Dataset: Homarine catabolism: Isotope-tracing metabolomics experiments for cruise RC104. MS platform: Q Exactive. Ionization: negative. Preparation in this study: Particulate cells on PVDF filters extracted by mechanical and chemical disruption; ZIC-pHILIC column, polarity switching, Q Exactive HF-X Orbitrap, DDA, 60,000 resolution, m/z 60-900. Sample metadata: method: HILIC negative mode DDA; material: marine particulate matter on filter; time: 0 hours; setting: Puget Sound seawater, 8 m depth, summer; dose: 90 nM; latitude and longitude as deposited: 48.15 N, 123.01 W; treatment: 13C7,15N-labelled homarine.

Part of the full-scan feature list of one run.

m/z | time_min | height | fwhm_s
150.958 | 18.59 | 5.2e4 | 92
211.279 | 18.59 | 4.2e4 | 23
156.938 | 18.61 | 1.5e4 | 92
254.923 | 18.61 | 1.2e4 | 9
61.017 | 18.63 | 7.7e4 | 12
212.238 | 18.63 | 2.2e4 | 12
61.036 | 18.63 | 1.5e4 | 8
176.046 | 18.63 | 1.3e4 | 36
61.003 | 18.66 | 1.4e4 | 7
322.918 | 18.66 | 1.2e4 | 34
66.008 | 18.68 | 8.0e4 | 12
75.007 | 18.68 | 7.3e4 | 93
149.046 | 18.68 | 5.9e4 | 33
69.008 | 18.68 | 4.0e4 | 7
134.071 | 18.68 | 3.5e4 | 16
94.003 | 18.68 | 3.2e4 | 15
151.061 | 18.68 | 2.9e4 | 23
200.057 | 18.68 | 1.8e4 | 12
298.903 | 18.68 | 1.7e4 | 48
84.044 | 18.68 | 1.6e4 | 12
265.910 | 18.68 | 1.6e4 | 13
155.045 | 18.68 | 1.6e4 | 15
280.905 | 18.68 | 1.5e4 | 39
94.040 | 18.68 | 1.3e4 | 12
199.062 | 18.68 | 1.3e4 | 12
61.005 | 18.68 | 1.3e4 | 6
185.046 | 18.68 | 1.2e4 | 10
72.992 | 18.68 | 1.2e4 | 10
123.710 | 18.68 | 1.2e4 | 57
159.030 | 18.70 | 1.3e4 | 19
145.097 | 18.73 | 1.6e4 | 20
199.170 | 18.73 | 1.4e4 | 38
73.016 | 18.73 | 1.3e4 | 32
107.037 | 18.75 | 2.4e4 | 55
61.014 | 18.75 | 1.9e4 | 77
146.096 | 18.75 | 1.9e4 | 15
212.131 | 18.77 | 3.4e4 | 44
121.028 | 18.77 | 2.8e4 | 25
255.922 | 18.77 | 1.1e4 | 7
61.115 | 18.79 | 4.7e4 | 9
61.036 | 18.79 | 3.8e4 | 25
245.913 | 18.79 | 2.0e4 | 65
101.023 | 18.79 | 1.9e4 | 31
203.928 | 18.79 | 1.8e4 | 16
296.897 | 18.79 | 1.6e4 | 17
200.953 | 18.79 | 1.6e4 | 92
326.875 | 18.79 | 1.5e4 | 6
262.413 | 18.79 | 1.4e4 | 5
229.915 | 18.79 | 1.3e4 | 11
250.963 | 18.79 | 1.3e4 | 12
211.066 | 18.81 | 1.2e4 | 13
61.009 | 18.83 | 1.2e4 | 14
191.093 | 18.85 | 2.3e4 | 27
76.997 | 18.85 | 1.8e4 | 62
132.019 | 18.85 | 1.5e4 | 15
162.030 | 18.85 | 1.5e4 | 24
176.057 | 18.85 | 1.3e4 | 22
158.035 | 18.85 | 1.2e4 | 22
61.017 | 18.89 | 8.6e4 | 7
141.965 | 18.89 | 2.2e4 | 11
157.011 | 18.89 | 1.8e4 | 32
250.922 | 18.89 | 1.4e4 | 21
249.966 | 18.89 | 1.1e4 | 13
314.881 | 18.91 | 2.0e4 | 29
106.048 | 18.91 | 1.6e4 | 9
169.051 | 18.91 | 1.5e4 | 16
115.029 | 18.91 | 1.5e4 | 13
168.040 | 18.91 | 1.3e4 | 11
203.057 | 18.91 | 1.2e4 | 39
105.935 | 18.94 | 1.9e4 | 79
159.030 | 18.94 | 1.7e4 | 11
264.910 | 18.94 | 1.6e4 | 10
206.162 | 18.94 | 1.2e4 | 37
143.914 | 18.94 | 1.2e4 | 14
264.412 | 18.95 | 1.9e4 | 15
61.017 | 18.98 | 6.7e4 | 12
61.998 | 18.98 | 2.8e4 | 23
316.901 | 18.98 | 1.6e4 | 76
147.030 | 18.98 | 1.6e4 | 23
135.019 | 19.00 | 1.7e4 | 42
225.089 | 19.00 | 1.6e4 | 13
149.054 | 19.00 | 1.4e4 | 13
84.044 | 19.00 | 1.3e4 | 9
220.916 | 19.00 | 1.3e4 | 21
125.071 | 19.00 | 1.3e4 | 17
273.925 | 19.00 | 1.2e4 | 23
92.959 | 19.00 | 1.2e4 | 23
94.040 | 19.00 | 1.1e4 | 6
212.018 | 19.02 | 3.7e4 | 40
137.071 | 19.02 | 1.1e4 | 14
235.121 | 19.04 | 1.9e4 | 127
271.900 | 19.04 | 1.7e4 | 79
290.922 | 19.04 | 1.5e4 | 27
284.267 | 19.04 | 1.2e4 | 8
61.115 | 19.06 | 8.4e4 | 8
79.029 | 19.08 | 1.8e4 | 35
176.046 | 19.11 | 1.2e4 | 13
251.921 | 19.11 | 1.2e4 | 19
262.912 | 19.13 | 1.6e4 | 13
212.124 | 19.13 | 1.6e4 | 9
